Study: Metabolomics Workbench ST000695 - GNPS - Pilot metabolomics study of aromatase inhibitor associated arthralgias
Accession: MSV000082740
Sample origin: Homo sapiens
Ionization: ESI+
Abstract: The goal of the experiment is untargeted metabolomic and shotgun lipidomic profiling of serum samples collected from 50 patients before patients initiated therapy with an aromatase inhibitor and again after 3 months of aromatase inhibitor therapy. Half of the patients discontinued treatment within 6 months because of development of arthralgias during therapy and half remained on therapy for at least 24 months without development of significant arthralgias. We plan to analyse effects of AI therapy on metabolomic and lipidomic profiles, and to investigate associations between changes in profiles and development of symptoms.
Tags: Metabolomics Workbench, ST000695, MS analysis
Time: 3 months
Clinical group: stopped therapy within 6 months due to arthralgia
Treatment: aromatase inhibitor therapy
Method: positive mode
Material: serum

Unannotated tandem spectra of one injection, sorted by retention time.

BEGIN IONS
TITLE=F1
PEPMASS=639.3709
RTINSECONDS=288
215.143 2
223.053 6
224.056 3
271.207 5
272.210 5
279.116 7
280.119 6
335.178 8
336.182 10
453.124 9
454.128 12
509.186 21
510.189 32
565.249 11
566.252 39
620.318 3
621.311 12
622.312 100
END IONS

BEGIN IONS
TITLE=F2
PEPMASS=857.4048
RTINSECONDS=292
116.968 3
195.036 21
237.083 100
621.308 2
622.303 2
737.250 5
797.199 2
797.456 3
801.441 3
END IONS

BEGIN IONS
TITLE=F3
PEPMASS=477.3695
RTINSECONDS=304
59.064 70
195.035 14
223.051 2
361.091 6
416.963 3
417.151 28
459.384 13
460.302 10
477.368 100
END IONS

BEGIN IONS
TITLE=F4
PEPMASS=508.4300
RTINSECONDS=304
125.058 3
195.033 13
196.042 3
379.160 8
403.370 2
435.227 15
463.377 18
463.395 7
491.280 18
491.455 7
508.434 100
END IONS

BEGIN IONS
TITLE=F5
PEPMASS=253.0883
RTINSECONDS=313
59.063 38
88.938 2
116.968 59
134.978 5
195.036 100
253.090 12
END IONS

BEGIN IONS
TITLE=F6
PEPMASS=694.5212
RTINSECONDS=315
135.118 1
448.793 1
474.468 7
492.476 9
579.533 4
664.981 10
692.281 1
694.521 100
END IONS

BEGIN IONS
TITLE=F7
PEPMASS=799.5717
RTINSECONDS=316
184.076 18
185.077 2
195.033 4
217.025 1
411.044 5
501.292 2
681.562 2
682.487 2
694.529 2
694.542 4
697.539 3
698.505 2
739.516 3
781.548 8
781.571 21
782.539 1
799.561 100
END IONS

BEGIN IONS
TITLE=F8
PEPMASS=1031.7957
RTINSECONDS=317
584.245 2
664.984 1
694.508 6
694.535 5
695.030 5
697.531 10
698.533 12
837.515 6
1031.783 100
END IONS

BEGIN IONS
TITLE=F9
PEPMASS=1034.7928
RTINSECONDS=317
514.457 4
638.467 40
697.530 100
698.523 8
1034.787 81
END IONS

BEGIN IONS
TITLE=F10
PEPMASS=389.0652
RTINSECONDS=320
116.968 26
134.978 4
195.036 100
371.055 21
389.065 7
END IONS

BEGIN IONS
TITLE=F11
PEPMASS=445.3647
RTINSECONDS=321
59.060 5
139.148 5
165.095 25
167.070 8
173.132 5
187.145 8
191.107 6
195.043 11
203.104 13
217.124 18
385.342 4
417.364 4
428.342 54
428.366 98
445.370 100
END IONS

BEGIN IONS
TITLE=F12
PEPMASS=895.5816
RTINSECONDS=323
184.073 17
701.560 100
895.589 18
END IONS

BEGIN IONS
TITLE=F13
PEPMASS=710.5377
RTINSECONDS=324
59.063 21
184.075 6
638.448 49
650.343 18
664.462 41
680.415 18
697.507 59
697.533 100
710.530 43
710.544 43
END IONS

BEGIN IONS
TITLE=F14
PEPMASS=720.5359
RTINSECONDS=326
100.111 1
184.075 5
280.263 1
461.789 2
500.457 1
500.481 9
518.487 1
518.505 1
621.347 57
680.417 1
680.462 2
690.991 8
703.463 1
720.534 100
END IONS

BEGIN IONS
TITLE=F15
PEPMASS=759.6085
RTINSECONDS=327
184.073 32
701.557 100
END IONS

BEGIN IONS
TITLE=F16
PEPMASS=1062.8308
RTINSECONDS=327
184.075 14
540.466 5
540.488 6
541.475 5
641.479 4
664.470 14
697.536 10
701.562 100
702.558 3
712.536 6
723.542 96
724.538 21
725.547 7
802.525 3
1004.573 4
1004.629 11
1004.670 10
1062.819 89
END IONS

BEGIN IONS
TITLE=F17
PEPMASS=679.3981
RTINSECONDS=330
59.063 5
184.073 12
185.076 3
186.079 1
621.346 4
679.388 100
END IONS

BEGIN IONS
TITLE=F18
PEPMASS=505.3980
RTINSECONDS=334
59.063 63
445.354 2
447.383 4
470.381 2
505.403 100
END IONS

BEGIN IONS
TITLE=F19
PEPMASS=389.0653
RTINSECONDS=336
116.968 24
134.979 4
195.037 100
371.058 23
389.067 8
END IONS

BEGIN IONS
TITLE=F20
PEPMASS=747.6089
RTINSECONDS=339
184.073 38
653.457 3
689.558 100
729.607 4
747.601 43
END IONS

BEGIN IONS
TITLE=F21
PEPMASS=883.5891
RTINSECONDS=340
100.111 4
184.072 19
577.499 3
689.558 100
END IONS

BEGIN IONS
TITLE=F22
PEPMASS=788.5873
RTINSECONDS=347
184.073 12
730.538 100
788.596 22
END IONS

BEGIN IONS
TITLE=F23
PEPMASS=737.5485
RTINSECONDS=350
184.074 1
554.491 15
596.458 1
678.484 21
737.557 100
END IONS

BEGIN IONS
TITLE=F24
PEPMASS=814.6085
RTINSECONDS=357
184.074 13
756.554 100
814.609 18
END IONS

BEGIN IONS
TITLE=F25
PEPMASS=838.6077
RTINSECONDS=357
184.074 12
780.554 100
838.604 16
END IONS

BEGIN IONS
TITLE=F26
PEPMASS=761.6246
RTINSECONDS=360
184.074 25
703.574 100
761.622 18
END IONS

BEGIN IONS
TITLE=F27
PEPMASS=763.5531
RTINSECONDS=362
184.073 35
185.078 6
186.082 2
308.309 2
502.330 5
522.503 2
622.490 13
703.467 2
703.566 18
704.578 19
705.582 87
728.557 2
746.543 6
760.591 2
763.553 100
END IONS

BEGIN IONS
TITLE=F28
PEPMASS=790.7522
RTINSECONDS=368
184.073 62
369.351 100
386.379 3
404.389 40
607.469 10
649.519 17
731.457 9
732.544 4
732.570 5
756.556 5
757.556 4
780.553 7
781.554 5
782.563 9
783.575 6
END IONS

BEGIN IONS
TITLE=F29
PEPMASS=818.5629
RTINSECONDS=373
184.073 19
185.076 1
478.331 1
550.326 2
645.490 4
646.490 4
647.477 1
760.577 2
769.474 4
770.483 5
771.497 1
806.568 17
807.571 26
808.575 11
809.564 1
810.598 1
812.597 1
818.570 100
END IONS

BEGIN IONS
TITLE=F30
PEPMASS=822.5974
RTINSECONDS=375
184.073 18
764.556 12
806.567 6
819.963 1
822.597 100
END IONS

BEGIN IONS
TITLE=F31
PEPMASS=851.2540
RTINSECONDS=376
184.075 18
266.999 7
297.087 7
341.021 6
355.070 37
356.072 29
371.098 23
372.103 19
429.097 9
430.085 10
446.126 12
503.104 8
504.133 13
806.552 8
806.576 5
816.215 21
816.248 11
851.245 100
END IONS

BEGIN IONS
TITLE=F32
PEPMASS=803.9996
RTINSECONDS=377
184.074 59
185.077 5
782.571 92
783.575 100
784.579 25
END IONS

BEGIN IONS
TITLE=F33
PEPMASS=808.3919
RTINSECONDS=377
125.000 3
184.073 100
185.076 22
186.078 6
805.981 4
END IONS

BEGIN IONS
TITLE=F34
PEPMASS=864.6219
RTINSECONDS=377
184.073 10
806.570 100
864.622 15
END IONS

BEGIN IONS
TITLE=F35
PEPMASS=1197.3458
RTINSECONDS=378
184.074 8
771.566 2
782.569 52
783.566 10
784.583 2
804.550 8
805.552 8
806.565 100
807.572 9
828.547 2
829.551 4
830.571 2
1197.331 11
END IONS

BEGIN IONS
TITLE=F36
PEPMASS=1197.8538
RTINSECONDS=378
184.073 9
746.487 2
782.567 52
783.571 27
784.578 5
796.594 2
804.555 6
805.556 5
806.569 100
807.569 44
830.594 2
1197.862 4
END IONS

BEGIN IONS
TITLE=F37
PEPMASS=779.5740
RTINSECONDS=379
184.073 45
185.076 3
758.570 100
759.573 74
779.578 6
END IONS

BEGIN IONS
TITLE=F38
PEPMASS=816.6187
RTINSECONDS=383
184.074 13
758.570 100
816.622 16
END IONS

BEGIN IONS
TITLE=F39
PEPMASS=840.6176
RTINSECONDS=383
184.073 11
782.568 100
840.622 13
END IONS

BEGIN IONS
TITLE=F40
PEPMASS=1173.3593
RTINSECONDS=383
184.073 10
758.565 63
759.570 12
770.583 3
780.556 24
781.558 5
782.568 100
783.576 11
804.534 9
805.542 4
805.570 6
806.573 49
807.578 7
808.597 8
828.551 3
830.560 3
830.582 5
1173.354 13
END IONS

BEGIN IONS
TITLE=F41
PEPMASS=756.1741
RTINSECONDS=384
86.097 4
125.001 3
184.073 100
185.079 3
END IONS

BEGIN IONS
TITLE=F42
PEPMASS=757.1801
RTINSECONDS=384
125.003 6
184.072 100
185.074 6
185.084 3
727.504 7
755.539 4
755.581 4
END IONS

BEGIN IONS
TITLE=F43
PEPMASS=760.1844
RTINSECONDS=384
86.098 2
125.000 5
184.073 100
185.076 25
757.133 3
END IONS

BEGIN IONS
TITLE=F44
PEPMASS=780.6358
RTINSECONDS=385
146.982 9
184.073 100
185.076 10
575.502 19
597.485 73
721.477 86
758.569 51
759.571 95
760.573 67
761.577 21
END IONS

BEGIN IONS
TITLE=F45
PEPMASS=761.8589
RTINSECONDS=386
124.999 3
184.073 100
185.076 44
186.077 33
187.080 4
759.134 5
END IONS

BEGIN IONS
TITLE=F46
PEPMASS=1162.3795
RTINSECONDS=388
184.073 9
758.569 100
759.572 14
760.574 3
782.567 23
783.571 9
784.583 16
806.570 3
807.572 3
808.581 42
809.588 3
END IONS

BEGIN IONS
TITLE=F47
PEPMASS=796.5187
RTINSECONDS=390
184.073 100
579.535 17
580.537 98
737.451 33
779.567 17
784.580 18
785.590 6
794.038 3
796.509 51
END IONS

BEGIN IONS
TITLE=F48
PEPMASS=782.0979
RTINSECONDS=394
124.999 2
184.073 100
598.489 4
722.482 4
758.567 8
759.576 10
760.578 9
761.577 6
780.061 2
780.554 4
END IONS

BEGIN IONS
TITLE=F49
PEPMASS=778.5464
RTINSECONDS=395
184.073 100
503.331 3
524.312 4
579.537 9
637.519 98
731.613 9
758.573 16
759.575 8
772.583 3
END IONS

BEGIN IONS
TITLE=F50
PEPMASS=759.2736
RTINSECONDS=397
125.000 3
184.073 100
185.076 11
END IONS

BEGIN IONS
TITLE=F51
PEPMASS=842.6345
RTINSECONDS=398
184.074 11
784.585 100
842.637 16
END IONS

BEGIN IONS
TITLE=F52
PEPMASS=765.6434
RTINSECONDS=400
184.073 27
185.080 2
579.539 14
580.536 100
580.641 2
582.528 2
623.527 2
624.505 35
624.554 3
706.504 5
707.561 2
731.605 8
746.571 9
758.574 7
END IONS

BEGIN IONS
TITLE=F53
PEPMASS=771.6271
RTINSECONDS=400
184.073 65
185.076 8
186.078 4
630.549 4
713.496 5
728.480 3
758.568 100
759.572 54
766.573 62
767.574 51
END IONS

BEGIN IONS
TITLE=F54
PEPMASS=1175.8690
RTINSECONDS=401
184.072 16
758.568 40
759.571 26
760.567 3
766.573 59
767.574 24
772.580 6
773.586 4
782.564 12
783.572 8
784.583 100
785.587 48
786.590 7
792.593 3
807.566 3
808.582 39
809.586 20
1175.855 18
END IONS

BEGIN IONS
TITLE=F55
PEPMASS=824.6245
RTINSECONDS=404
184.073 19
766.575 100
824.614 78
END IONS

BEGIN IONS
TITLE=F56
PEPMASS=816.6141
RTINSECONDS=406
184.073 43
758.568 100
END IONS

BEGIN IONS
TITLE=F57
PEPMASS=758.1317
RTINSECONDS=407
125.000 2
184.074 100
739.612 2
END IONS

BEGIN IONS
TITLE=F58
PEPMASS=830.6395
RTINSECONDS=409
184.073 21
483.363 2
647.499 5
771.469 3
772.586 100
830.648 51
END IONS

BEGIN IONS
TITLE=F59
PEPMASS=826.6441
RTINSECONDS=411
184.073 14
768.586 100
END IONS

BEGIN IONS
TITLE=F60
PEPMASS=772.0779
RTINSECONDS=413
124.999 3
184.073 100
185.076 10
186.077 3
504.346 3
599.497 7
600.500 5
723.487 10
724.498 6
760.580 75
761.587 49
762.576 3
766.572 7
768.586 2
772.074 14
END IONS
